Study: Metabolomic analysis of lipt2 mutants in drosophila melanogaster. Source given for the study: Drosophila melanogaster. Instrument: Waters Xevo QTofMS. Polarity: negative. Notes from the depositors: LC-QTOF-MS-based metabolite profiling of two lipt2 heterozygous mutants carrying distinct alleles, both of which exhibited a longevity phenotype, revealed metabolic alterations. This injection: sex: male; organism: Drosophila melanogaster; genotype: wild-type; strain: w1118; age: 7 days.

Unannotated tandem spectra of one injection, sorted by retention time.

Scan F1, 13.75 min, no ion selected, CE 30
++++ > 50 %: 59.016 187.136. +++ 15–50 %: 112.987 245.096 255.126 341.131 397.266. ++ 4–15 %: 58.386 63.222 68.812 68.996 92.023 102.955 127.004 128.037 129.977 141.014 156.112 179.058 188.142 211.105 247.088 249.065 257.138 272.101 299.152 334.901 473.178.

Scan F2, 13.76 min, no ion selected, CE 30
++++ > 50 %: 59.016 112.988. +++ 15–50 %: 78.961 102.956 187.143 255.127 341.123. ++ 4–15 %: 64.851 69.003 91.835 92.944 98.749 100.937 101.615 102.698 104.952 112.047 128.028 141.018 143.107 168.991 187.108 219.139 239.090 245.097 246.092 248.972 474.151.

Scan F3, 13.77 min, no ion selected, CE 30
++++ > 50 %: 59.014 92.027 112.987. +++ 15–50 %: 89.026 92.929 93.037 100.940 102.959 193.090 249.077 341.112. ++ 4–15 %: 50.479 57.659 58.181 62.416 63.651 104.956 125.108 127.001 128.032 238.912 241.181 246.984 255.128 268.896 277.326 579.355 594.229.

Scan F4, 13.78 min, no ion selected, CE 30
++++ > 50 %: 92.027 93.034 193.088. +++ 15–50 %: 59.014 112.983 136.018 137.026. ++ 4–15 %: 89.023 102.954 119.021 128.036 154.069 194.081 341.111 473.133 474.177. + ≤ 4 %: 71.049 96.963 105.026 127.001 141.014 156.105 180.984 187.111 248.965 693.223 766.506 795.248.

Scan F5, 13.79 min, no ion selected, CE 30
++++ > 50 %: 92.027 193.089. +++ 15–50 %: 93.035 136.017 137.024. ++ 4–15 %: 59.015 112.988 194.087 341.115. + ≤ 4 %: 91.019 94.036.

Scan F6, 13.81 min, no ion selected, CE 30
++++ > 50 %: 92.028 193.088. +++ 15–50 %: 93.035 136.017 137.026. ++ 4–15 %: 59.015 112.985 194.093. + ≤ 4 %: 341.122.

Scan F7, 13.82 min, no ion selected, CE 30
++++ > 50 %: 92.028 193.088. +++ 15–50 %: 93.035 136.017 137.024. ++ 4–15 %: 59.016 194.089. + ≤ 4 %: 112.987.

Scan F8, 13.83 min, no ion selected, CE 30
++++ > 50 %: 92.028 193.089. +++ 15–50 %: 93.034 136.017 137.025. ++ 4–15 %: 59.015 112.988 194.093 341.123. + ≤ 4 %: 138.029.

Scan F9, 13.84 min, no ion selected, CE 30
++++ > 50 %: 92.027 193.090. +++ 15–50 %: 93.034 136.017 137.025. ++ 4–15 %: 59.015 112.989 194.097 249.074 341.130 473.159. + ≤ 4 %: 89.020 94.035 102.958 121.027.

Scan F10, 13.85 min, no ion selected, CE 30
++++ > 50 %: 92.027 193.089. +++ 15–50 %: 59.015 93.035 112.987 136.017 137.024 341.124. ++ 4–15 %: 58.990 68.993 73.030 92.924 100.933 102.956 119.038 127.004 141.016 154.064 167.143 171.107 179.051 194.091 207.134 329.243 342.108 473.150 565.195 588.214.

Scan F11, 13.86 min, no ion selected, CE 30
++++ > 50 %: 59.013 92.029 112.985 137.024 193.091 223.027. +++ 15–50 %: 93.038 102.955 119.033 129.981 136.015 223.093 341.113 657.251. ++ 4–15 %: 78.956 89.023 99.082 111.080 116.975 120.029 127.006 128.045 184.092 242.104 329.251 342.113 473.158 693.228.

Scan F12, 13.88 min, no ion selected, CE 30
++++ > 50 %: 223.030. +++ 15–50 %: 59.015 92.027 112.985 224.029. ++ 4–15 %: 74.993 78.958 91.030 93.033 96.968 102.961 127.006 130.948 137.021 193.092 205.078 225.018 242.116 249.064 341.121 342.105 473.159 474.154 693.222. + ≤ 4 %: 68.994 100.944 136.028 329.231.
